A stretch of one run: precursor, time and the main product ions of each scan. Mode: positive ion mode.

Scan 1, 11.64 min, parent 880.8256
855.6437 : 148
853.4105 : 118
848.0494 : 107
828.3106 : 127
817.9794 : 124
783.6201 : 131
717.1877 : 129
708.0969 : 115
698.8297 : 132
640.8889 : 120
636.4879 : 106
622.3087 : 129
607.5605 : 626
580.5173 : 294
579.5295 : 999
529.0775 : 108
526.6624 : 110
506.0150 : 167
384.1541 : 155
339.3911 : 117
335.6870 : 138
310.9448 : 127
298.7108 : 121
258.2391 : 111
246.2051 : 148
225.2323 : 108
152.1246 : 138
142.0013 : 110
95.0834 : 410
73.0102 : 177
55.0373 : 128

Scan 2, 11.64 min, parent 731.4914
710.5111 : 76
678.3035 : 64
651.6725 : 76
624.1943 : 123
597.6773 : 64
511.6122 : 77
498.1396 : 132
487.2121 : 70
457.8974 : 83
439.2848 : 83
404.0259 : 70
361.3132 : 312
343.1930 : 108
333.6694 : 71
332.3172 : 101
330.9135 : 111
316.7757 : 70
314.0418 : 70
303.2159 : 83
303.1712 : 84
216.0850 : 79
213.8289 : 114
193.1062 : 76
152.0118 : 73
81.0061 : 79
69.0926 : 101
69.0445 : 999
66.0995 : 65
65.9774 : 64

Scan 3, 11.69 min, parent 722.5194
668.4810 : 62
663.4713 : 119
608.2607 : 51
607.3883 : 103
600.8973 : 138
580.5298 : 54
551.3647 : 137
551.3150 : 254
542.4412 : 78
495.2594 : 97
453.0804 : 83
407.1955 : 61
403.4488 : 69
397.3108 : 146
397.2673 : 400
291.8780 : 85
281.3104 : 50
276.8771 : 59
265.0025 : 50
249.2449 : 50
195.1229 : 54
181.9767 : 50
171.1624 : 62
170.0520 : 57
145.9192 : 61
138.1167 : 57
138.0865 : 81
81.0887 : 74
60.0796 : 154
60.0632 : 88
59.0815 : 142
59.0589 : 999
57.0150 : 50
42.0362 : 63
41.0437 : 113

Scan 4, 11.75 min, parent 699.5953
654.6388 : 78
616.5287 : 74
597.5939 : 84
576.4460 : 70
523.6487 : 78
477.3600 : 92
467.3988 : 84
457.2351 : 80
447.5237 : 81
447.3138 : 158
441.0112 : 77
431.3545 : 122
429.3088 : 366
423.0296 : 79
419.8810 : 73
380.2178 : 138
374.8098 : 67
360.9181 : 90
351.1199 : 69
272.0338 : 72
266.7737 : 87
253.2784 : 97
239.0056 : 72
152.1839 : 69
104.9996 : 999
85.1062 : 167
71.0789 : 79
69.0692 : 349
40.0354 : 79

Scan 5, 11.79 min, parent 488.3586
460.8279 : 161
417.3078 : 351
407.9586 : 129
373.9857 : 126
369.0382 : 123
366.3629 : 161
359.2180 : 208
325.0595 : 145
227.2012 : 304
216.9253 : 193
191.0998 : 219
177.1124 : 303
133.0609 : 141
132.1405 : 171
121.0606 : 999
120.9896 : 171
97.0966 : 199
93.0742 : 650
89.0605 : 978
72.9009 : 173
43.9736 : 133

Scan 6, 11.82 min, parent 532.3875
530.3460 : 119
516.7424 : 122
472.7041 : 129
459.5053 : 158
445.0323 : 177
411.4716 : 119
395.7552 : 152
359.1959 : 240
328.9953 : 129
321.2406 : 447
264.7308 : 142
233.1808 : 508
204.1299 : 155
177.1030 : 123
169.8345 : 130
162.0728 : 129
143.0161 : 448
135.9917 : 135
133.1318 : 245
133.0796 : 268
115.0212 : 536
89.1144 : 209
89.0618 : 355
89.0055 : 900
84.8923 : 120
74.0323 : 674
57.0723 : 999

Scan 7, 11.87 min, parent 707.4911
678.6174 : 66
675.7574 : 66
671.0225 : 89
666.6255 : 149
663.4706 : 133
649.3138 : 66
552.7800 : 73
514.7735 : 116
499.4506 : 152
476.9715 : 77
459.0489 : 101
436.3185 : 64
402.1117 : 67
381.2534 : 66
363.4324 : 157
321.3312 : 74
310.3109 : 77
310.2483 : 151
304.2858 : 83
234.9381 : 66
217.1175 : 99
169.0426 : 66
128.8927 : 66
102.9235 : 72
51.0473 : 67
45.0680 : 162
45.0465 : 999

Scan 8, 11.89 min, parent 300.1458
300.1484 : 506
279.0605 : 44
270.0909 : 174
219.8341 : 44
208.0642 : 55
201.0898 : 47
180.0980 : 60
180.0692 : 58
147.0256 : 140
106.0640 : 999
93.0573 : 514
91.0546 : 99
88.0320 : 57
57.0713 : 41

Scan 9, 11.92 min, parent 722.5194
678.3969 : 41
663.4689 : 117
607.3954 : 169
551.3248 : 54
495.2415 : 103
397.2588 : 182
365.3728 : 57
218.9138 : 85
60.0801 : 154
59.0614 : 999

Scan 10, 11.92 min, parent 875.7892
790.3389 : 102
773.4091 : 125
743.4199 : 80
722.6129 : 78
670.1454 : 78
650.6703 : 110
621.5313 : 87
603.9287 : 83
603.5602 : 369
602.5089 : 629
601.5153 : 944
580.5458 : 254
578.6725 : 131
578.5176 : 582
578.4142 : 185
577.6277 : 114
577.5246 : 470
577.4427 : 83
576.5142 : 537
575.5135 : 999
569.2782 : 109
448.0034 : 80
445.7693 : 85
445.6959 : 330
267.7683 : 78
256.7459 : 149
212.9149 : 79
197.9171 : 79
181.1566 : 191
153.1183 : 244
95.0861 : 290
81.0474 : 83
73.0570 : 92
73.0289 : 166
69.0690 : 210
43.9311 : 78

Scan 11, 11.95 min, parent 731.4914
663.4290 : 45
631.0312 : 44
628.4474 : 55
625.2010 : 48
596.0070 : 44
594.1434 : 48
593.1847 : 50
580.7370 : 45
551.3173 : 63
547.7762 : 64
518.1678 : 51
517.5404 : 51
514.4578 : 52
420.4259 : 43
418.3751 : 51
388.3403 : 48
372.9654 : 48
315.0390 : 46
283.7787 : 43
272.8393 : 49
216.9236 : 48
200.2228 : 48
186.9068 : 48
163.9713 : 43
139.0090 : 71
135.0136 : 55
69.0898 : 55
69.0463 : 999
58.0888 : 245

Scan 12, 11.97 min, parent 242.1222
242.1235 : 54
234.2472 : 48
234.1286 : 51
220.8743 : 61
187.1188 : 51
187.0874 : 93
168.0334 : 59
154.0577 : 97
145.8724 : 61
134.0578 : 110
124.8555 : 49
106.0622 : 999
103.0105 : 126
93.0567 : 155
92.0464 : 122
83.0533 : 154
81.0705 : 107
78.0351 : 87
69.9491 : 53
66.0463 : 84
52.0333 : 119

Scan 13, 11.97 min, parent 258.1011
244.7314 : 49
240.1544 : 57
174.0630 : 99
153.1330 : 52
150.0319 : 143
134.0843 : 132
133.0123 : 125
129.9573 : 47
118.9901 : 65
115.0070 : 45
108.8912 : 68
106.1317 : 69
106.0639 : 999
94.0666 : 42
93.0927 : 121
93.0618 : 278
77.0332 : 60
66.0472 : 54

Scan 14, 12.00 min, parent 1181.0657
1146.0439 : 400
1109.4457 : 77
1078.4236 : 89
1049.8864 : 119
1047.3748 : 214
908.7877 : 144
907.8021 : 74
893.6945 : 72
892.4071 : 101
890.8045 : 155
889.9657 : 94
889.7909 : 999
862.5792 : 119
861.7424 : 264
843.5229 : 84
839.2455 : 133
780.4888 : 88
780.3558 : 86
714.6057 : 103
710.7415 : 84
623.5746 : 86
623.5216 : 321
599.5201 : 108
430.0640 : 83
413.3354 : 97
390.1198 : 72
378.2833 : 122
349.2662 : 263
343.0938 : 78
244.7314 : 83
239.2816 : 119
239.2343 : 461
213.0234 : 86
171.9297 : 72
121.1016 : 135
57.0673 : 205

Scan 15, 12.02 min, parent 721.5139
683.0827 : 57
669.4782 : 77
663.7756 : 55
607.7988 : 52
607.3690 : 55
523.9765 : 54
491.5838 : 143
440.9717 : 46
397.2714 : 42
368.8503 : 40
350.6682 : 41
342.9239 : 41
289.9500 : 43
249.2994 : 41
246.1975 : 41
217.2527 : 41
196.8567 : 77
103.0441 : 42
85.0957 : 235
59.0612 : 999

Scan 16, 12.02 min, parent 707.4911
707.4925 : 541
683.7015 : 119
671.6036 : 107
563.2196 : 98
557.2678 : 100
524.6308 : 119
523.6321 : 147
496.2042 : 97
488.6711 : 99
482.9697 : 172
473.6902 : 98
470.3826 : 133
424.2348 : 146
383.7358 : 97
372.2902 : 309
351.3893 : 99
305.8912 : 100
302.0351 : 100
287.9874 : 107
279.0307 : 101
246.0992 : 99
238.2466 : 99
232.7682 : 123
227.7825 : 97
207.0546 : 98
200.8776 : 97
179.0131 : 98
117.9761 : 141
53.0109 : 98
45.0444 : 999
41.9439 : 98

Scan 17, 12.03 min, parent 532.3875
469.0169 : 141
428.0172 : 113
403.2180 : 168
369.4021 : 112
319.8509 : 105
299.9924 : 112
292.2525 : 122
277.2133 : 332
261.7365 : 120
239.0497 : 150
211.1450 : 184
191.1458 : 114
191.1087 : 116
184.9879 : 106
170.0595 : 104
147.0812 : 191
144.8942 : 112
143.0252 : 275
105.0312 : 150
104.9953 : 545
93.9936 : 138
89.1044 : 154
89.0575 : 999
89.0072 : 118
87.0405 : 260
57.0669 : 280
55.0472 : 171
55.0184 : 387
45.0327 : 526

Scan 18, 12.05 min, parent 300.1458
300.1449 : 330
258.0911 : 85
252.1026 : 50
252.0709 : 77
186.8830 : 41
180.0262 : 63
137.0072 : 47
117.0180 : 41
108.9743 : 169
108.0276 : 128
107.0624 : 58
106.0644 : 999
93.0583 : 460
92.0519 : 108
80.0470 : 51

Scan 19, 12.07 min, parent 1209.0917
1175.1438 : 70
1174.0461 : 584
1047.9689 : 82
969.0909 : 66
920.6580 : 93
919.8276 : 89
917.9870 : 75
917.8108 : 999
909.3228 : 96
898.0272 : 67
892.8569 : 102
889.7823 : 880
860.5692 : 92
818.7008 : 75
811.9436 : 143
680.5762 : 167
679.5817 : 395
651.5544 : 511
623.5206 : 78
596.1529 : 67
565.8428 : 66
435.4419 : 67
433.4534 : 69
395.3587 : 84
395.3196 : 164
375.1097 : 74
349.3412 : 69
349.2708 : 311
193.1676 : 86
111.0997 : 72
111.0420 : 320
95.0892 : 70
95.0542 : 105
83.0837 : 161
81.0318 : 233
45.0428 : 107

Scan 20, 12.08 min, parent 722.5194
704.7201 : 103
703.0745 : 90
701.8568 : 76
690.4330 : 96
673.0889 : 92
663.4697 : 548
653.5948 : 83
631.1501 : 88
607.4045 : 590
581.5515 : 117
551.3311 : 301
532.7300 : 98
495.3089 : 76
495.2579 : 123
486.0274 : 91
431.7093 : 96
430.7073 : 110
425.4779 : 77
420.4222 : 75
408.8783 : 76
405.2160 : 77
402.0540 : 76
400.2102 : 108
395.0819 : 89
351.0100 : 102
325.3881 : 189
313.1976 : 110
219.9613 : 78
188.9463 : 76
180.8384 : 100
72.9210 : 96
60.0807 : 999
59.0612 : 745
45.0573 : 78

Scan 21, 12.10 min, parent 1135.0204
1135.0040 : 54
1118.9901 : 54
1117.9829 : 183
1084.6998 : 45
866.0697 : 43
862.7474 : 179
862.0397 : 57
861.7573 : 999
833.7225 : 99
624.5101 : 57
579.4926 : 44
349.2830 : 65
321.2182 : 40
237.2211 : 86
111.0457 : 113
95.0908 : 60
95.0567 : 40

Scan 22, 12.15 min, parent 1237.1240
1171.9594 : 66
1062.7661 : 61
1042.7688 : 90
969.1088 : 68
963.8232 : 64
958.3527 : 62
945.9489 : 168
945.8469 : 413
945.3315 : 54
935.8906 : 71
935.8240 : 98
920.6378 : 83
918.8200 : 425
917.8084 : 999
827.9067 : 86
805.7672 : 55
698.5602 : 96
679.5844 : 348
669.5575 : 230
651.5673 : 372
556.3969 : 76
439.0199 : 72
378.3202 : 68
377.4159 : 114
377.3071 : 291
375.1548 : 200
349.2767 : 68
308.0345 : 54
307.3745 : 70
268.0958 : 68
242.7944 : 80
190.0057 : 54
174.9557 : 64
111.0652 : 150
111.0408 : 367
95.0417 : 92

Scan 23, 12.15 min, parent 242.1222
166.0326 : 87
150.0446 : 118
107.0652 : 83
106.0634 : 999
93.0608 : 145
78.0428 : 45
69.0689 : 55
66.9511 : 46
60.9415 : 45
50.0548 : 45
46.0266 : 46

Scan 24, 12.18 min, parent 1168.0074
1168.0015 : 999
1100.9270 : 30
949.3971 : 30
892.7871 : 59
891.7998 : 72
877.7268 : 30
863.7726 : 56
852.7379 : 59
848.0320 : 32
813.9910 : 30
747.3860 : 30
698.0874 : 57
688.9804 : 41
630.5131 : 71
629.5483 : 84
578.5093 : 88
555.9532 : 30
506.7804 : 94
500.9305 : 35
497.7790 : 32
495.5453 : 30
451.4819 : 32
426.4491 : 33
386.9718 : 30
362.6794 : 73
348.2414 : 37
232.0589 : 30
231.9613 : 34
219.7828 : 48
213.1244 : 32
145.9608 : 35
124.1182 : 71
112.9216 : 43
111.0831 : 33
111.0406 : 117
99.0531 : 63

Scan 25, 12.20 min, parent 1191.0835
1191.0868 : 186
1174.0610 : 388
918.8428 : 88
917.9767 : 67
917.8157 : 950
890.7782 : 89
889.7845 : 999
651.5342 : 88
267.2687 : 72
111.1105 : 40
95.0699 : 63
95.0485 : 252

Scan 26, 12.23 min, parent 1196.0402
1196.0325 : 999
1192.4435 : 30
1178.0491 : 42
1148.0149 : 28
1056.8004 : 30
996.8446 : 35
921.8515 : 28
921.7874 : 69
920.8165 : 130
911.7540 : 46
893.8031 : 70
892.8206 : 62
788.4913 : 54
786.3405 : 153
785.3367 : 86
767.3475 : 28
731.4917 : 29
731.3926 : 121
730.5383 : 29
730.2753 : 59
675.3296 : 73
619.2990 : 46
579.1775 : 36
563.1945 : 27
410.1219 : 28
391.2340 : 51
378.3027 : 51
373.2340 : 47
347.6714 : 36
330.6965 : 42
266.2957 : 30
259.1631 : 27
203.1388 : 56
96.0577 : 36
95.0814 : 37
59.9192 : 35

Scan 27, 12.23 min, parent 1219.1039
1182.1204 : 47
1128.8901 : 57
963.8774 : 43
946.8521 : 85
945.8544 : 385
920.0496 : 41
918.8011 : 162
918.7299 : 57
918.0726 : 44
917.8164 : 999
847.6494 : 57
838.5480 : 69
679.5769 : 61
633.0648 : 44
377.3181 : 104
367.3177 : 64
349.2577 : 42
339.2768 : 57
291.1483 : 48
95.0522 : 95
45.0445 : 599

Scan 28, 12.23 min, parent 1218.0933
1075.8888 : 150
1075.7095 : 222
1075.5671 : 794
1075.3352 : 137
1023.7155 : 151
980.5150 : 170
978.5551 : 142
945.8501 : 746
919.8986 : 130
917.9789 : 177
917.7983 : 999
917.6464 : 173
915.6755 : 142
891.4802 : 310
804.0867 : 122
756.2379 : 129
753.5392 : 200
727.5737 : 127
722.0408 : 120
706.6125 : 120
679.6956 : 131
640.3441 : 162
611.6464 : 130
584.1478 : 120
554.7760 : 130
461.8146 : 140
395.3217 : 270
339.8877 : 166
259.1813 : 131
160.9636 : 131
159.0165 : 159
157.8811 : 159
138.1638 : 142
95.0565 : 313
46.0664 : 225
45.0436 : 539

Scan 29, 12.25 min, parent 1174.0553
1127.3704 : 89
1054.8619 : 75
1054.3040 : 77
979.4553 : 140
918.9756 : 100
917.9659 : 80
917.8190 : 708
890.7661 : 129
890.1953 : 90
889.7815 : 999
860.6223 : 80
809.2791 : 105
789.0956 : 75
725.5103 : 81
667.4524 : 112
651.5457 : 244
650.7133 : 107
605.5818 : 75
597.8326 : 80
402.4460 : 75
389.3484 : 81
377.3305 : 91
290.2835 : 187
283.0302 : 93
272.8791 : 78
267.2657 : 216
255.2525 : 89
239.2281 : 86
111.0464 : 183
109.0996 : 230
95.1226 : 90
95.0795 : 416
95.0461 : 108
83.0801 : 111
69.0371 : 158
63.9584 : 78

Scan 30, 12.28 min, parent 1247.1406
946.8491 : 272
946.0421 : 46
945.8370 : 999
878.8517 : 42
486.2993 : 47
425.2084 : 67
378.3232 : 44
377.2968 : 118
267.2622 : 77
233.1838 : 77
95.0462 : 63
81.0815 : 68
81.0660 : 81
45.0430 : 243

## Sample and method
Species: Rattus norvegicus
Treatment: resistant starch (high-amylose starch)
Material: plasma
Group: pooled sample per diet group
Method: lipidomics CSH MS/MS positive
Study: Metabolomics Workbench ST000343 - GNPS - Modification of metabolites by gut microbiota in response to diet
